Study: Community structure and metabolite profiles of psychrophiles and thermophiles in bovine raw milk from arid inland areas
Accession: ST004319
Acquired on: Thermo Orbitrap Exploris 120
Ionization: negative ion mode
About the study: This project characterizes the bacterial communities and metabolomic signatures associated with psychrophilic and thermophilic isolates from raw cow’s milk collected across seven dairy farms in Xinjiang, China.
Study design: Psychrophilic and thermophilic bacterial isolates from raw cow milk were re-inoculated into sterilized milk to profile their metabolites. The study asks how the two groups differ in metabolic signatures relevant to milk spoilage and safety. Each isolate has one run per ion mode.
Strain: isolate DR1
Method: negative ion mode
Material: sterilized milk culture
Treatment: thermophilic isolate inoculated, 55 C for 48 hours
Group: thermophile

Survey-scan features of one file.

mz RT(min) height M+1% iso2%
858.6259 6.77 5.5e5 - -
832.6107 6.77 4.1e6 - -
479.3215 6.77 3.3e6 33 -
547.3308 6.78 1.6e6 37 -
371.2239 6.78 7.5e5 27 -
834.6178 6.78 7.3e5 - -
325.2182 6.78 3.5e5 - -
687.3847 6.78 2.9e5 - -
714.6270 6.78 2.6e5 - -
588.4325 6.78 3.7e6 38 8
511.3478 6.78 2.0e6 32 -
593.3370 6.78 1.6e6 33 10
831.6624 6.78 7.6e5 - -
250.1456 6.79 2.5e6 14 -
606.4436 6.79 1.0e6 41 -
467.3213 6.79 4.6e5 - -
201.0411 6.79 4.2e5 - -
589.3442 6.79 2.9e5 - -
858.6810 6.79 9.0e5 54 20
462.2332 6.79 4.9e5 29 -
648.4535 6.79 3.7e5 - -
576.4324 6.80 4.3e6 38 6
551.3433 6.80 2.1e6 33 -
804.5790 6.80 2.0e6 - -
311.2027 6.80 1.6e6 21 -
592.3699 6.80 1.4e6 51 16
615.3265 6.80 8.4e5 38 -
806.5882 6.80 4.7e5 - -
695.2591 6.80 3.3e5 51 -
395.2279 6.80 2.8e5 - -
377.2419 6.80 2.6e5 - -
551.3102 6.80 1.6e6 47 20
605.2978 6.80 4.7e5 42 -
439.2172 6.80 2.9e5 - -
833.6140 6.81 2.1e6 - -
604.4277 6.81 7.1e5 29 -
509.3323 6.81 5.4e5 37 -
778.5637 6.81 2.6e5 58 -
831.6002 6.81 4.1e5 - -
714.5108 6.81 3.4e6 - -
425.2848 6.81 3.7e5 53 -
803.5648 6.81 2.7e5 - -
117.9291 6.82 2.1e6 - -
297.2445 6.82 1.0e6 21 -
845.6790 6.83 2.7e5 - -
349.2245 6.83 2.6e5 - -
347.1725 6.83 5.3e6 20 7
546.4217 6.83 3.3e6 35 7
695.4680 6.83 9.6e5 35 -
694.4587 6.83 8.6e5 - -
618.4434 6.83 7.9e5 34 -
323.1726 6.83 4.7e5 - -
337.1439 6.83 3.0e5 - -
301.1672 6.84 7.2e5 - -
832.6651 6.84 3.9e5 40 -
491.3246 6.84 1.5e6 31 -
456.2539 6.84 8.9e5 - -
421.2643 6.84 8.9e5 58 -
822.5810 6.84 3.3e5 - -
369.3384 6.85 3.8e5 - -
586.4167 6.85 3.4e5 44 -
549.8600 6.85 3.4e5 - -
380.2738 6.85 3.2e5 - -
766.5418 6.85 3.0e5 - -
331.2686 6.85 2.9e5 - -
603.3929 6.85 3.8e5 47 -
447.2980 6.85 3.3e5 - -
826.5629 6.85 3.1e5 - -
805.5822 6.86 8.2e5 - -
377.3057 6.86 2.9e5 - -
742.5442 6.86 5.3e5 - -
549.3589 6.86 4.4e5 - -
698.5969 6.86 3.2e5 - -
548.4010 6.87 5.9e6 35 7
715.5137 6.87 1.5e6 65 -
445.2229 6.87 5.8e5 - -
859.6291 6.87 3.7e5 - -
788.5506 6.87 2.7e5 - -
671.4687 6.87 2.4e6 40 -
481.3346 6.87 6.8e5 38 -
591.4308 6.87 4.5e5 53 -
802.5629 6.87 3.8e5 - -
861.5524 6.87 3.7e5 - -
693.4711 6.87 3.1e5 - -
700.6112 6.87 2.7e5 - -
837.4853 6.88 1.7e6 52 18
830.5949 6.88 7.8e5 - -
383.2815 6.88 4.0e5 - -
213.1502 6.88 2.6e5 - -
723.9830 6.88 3.8e5 - -
609.4066 6.88 3.8e5 - -
602.4484 6.89 4.6e6 41 -
620.4589 6.89 2.0e6 43 10
299.2027 6.89 1.2e6 28 -
631.4791 6.89 5.7e5 - -
722.4734 6.89 5.3e5 - -
410.2976 6.89 3.6e5 59 -
395.1906 6.89 3.3e5 - -
545.3089 6.89 5.2e5 - -
580.3665 6.89 3.5e5 44 -
547.3068 6.89 2.8e5 - -
239.0605 6.90 6.8e5 - -
223.0291 6.90 4.7e5 - -
787.5530 6.90 3.1e5 - -
493.3374 6.91 1.2e7 34 4
590.4486 6.91 6.9e6 39 7
455.2516 6.91 3.4e6 - -
673.4837 6.91 2.3e6 - -
728.5333 6.91 4.5e5 - -
377.2419 6.91 2.7e5 - -
722.9756 6.91 4.9e5 - -
117.9291 6.92 3.6e6 - -
791.5123 6.92 9.0e5 48 -
632.4587 6.93 2.1e6 37 -
701.5160 6.93 6.7e5 51 -
723.4788 6.93 5.9e5 - -
588.4326 6.93 1.2e7 34 -
755.5560 6.93 3.6e5 - -
646.4749 6.94 1.2e6 - -
647.4686 6.94 1.2e6 - -
727.5311 6.94 9.1e5 - -
591.4290 6.94 4.4e5 - -
639.2032 6.94 4.1e5 - -
700.5019 6.94 3.7e5 - -
505.3948 6.94 8.2e7 32 5
691.4588 6.94 1.7e6 41 -
508.3934 6.94 1.2e6 15 -
605.3212 6.94 9.9e5 40 -
669.4532 6.94 5.7e5 - -
439.3009 6.94 5.4e5 48 -
733.5052 6.94 5.3e5 - -
506.3799 6.94 4.4e5 - -
676.5019 6.94 3.9e5 - -
730.4736 6.94 3.7e5 - -
593.8759 6.94 3.5e5 - -
681.4551 6.94 3.4e5 - -
457.2499 6.94 2.9e5 - -
503.3793 6.95 4.2e6 34 -
674.4854 6.95 1.0e6 - -
507.3544 6.95 9.8e5 42 -
628.4640 6.95 8.2e5 46 -
559.4057 6.95 4.7e5 - -
469.2128 6.95 4.0e5 - -
409.2460 6.95 3.9e5 - -
885.5545 6.95 3.7e5 64 -
749.5348 6.95 3.4e5 - -
759.5212 6.95 3.4e5 - -
515.2190 6.95 3.3e5 - -
724.9897 6.95 2.7e5 - -
779.5130 6.95 5.7e5 47 -
648.4716 6.95 5.4e5 - -
487.3446 6.95 5.2e5 - -
285.2446 6.96 3.5e5 - -
754.5488 6.96 7.4e5 - -
689.4582 6.96 2.7e5 - -
604.4641 6.97 1.0e7 39 9
495.3530 6.97 3.2e6 32 -
539.3564 6.97 1.6e6 27 38
475.3445 6.97 5.4e5 36 -
541.3051 6.97 4.2e5 - -
704.3902 6.97 2.6e5 - -
337.1885 6.97 1.4e6 16 -
697.4844 6.97 5.2e5 - -
291.1829 6.97 4.7e5 - -
435.2800 6.97 3.1e5 48 -
572.4376 6.98 1.9e6 40 -
600.4329 6.98 1.8e6 49 -
708.4747 6.98 1.6e6 48 18
519.3740 6.98 9.2e5 36 -
116.9321 6.98 7.4e5 - -
114.9345 6.99 1.8e6 - -
547.4057 6.99 1.8e6 35 -
665.4697 6.99 9.3e5 48 -
371.1561 6.99 4.3e5 - -
451.2751 6.99 1.0e6 34 -
624.4326 6.99 3.6e5 - -
539.3795 6.99 3.0e5 55 -
625.4166 7.00 7.2e6 41 10
405.2693 7.00 2.9e5 - -
634.4747 7.00 3.9e6 42 12
442.2877 7.00 9.7e5 58 -
690.5008 7.00 6.4e5 38 -
616.4640 7.01 4.4e6 40 -
589.4154 7.01 9.8e5 47 -
377.2421 7.01 2.8e5 - -
590.4483 7.01 1.4e7 34 6
116.9236 7.01 3.7e5 - -
497.2807 7.01 3.5e5 35 -
734.4921 7.01 2.9e5 - -
642.4798 7.02 1.6e6 34 -
323.1547 7.02 1.3e6 22 -
679.4875 7.02 5.3e5 - -
720.4927 7.02 4.2e5 - -
577.4166 7.02 4.1e5 - -
690.3748 7.02 3.7e5 - -
584.4376 7.03 1.4e6 38 -
646.4750 7.04 4.9e5 - -
722.4915 7.05 3.6e6 44 16
114.9345 7.05 2.6e6 - -
703.4758 7.05 2.9e5 - -
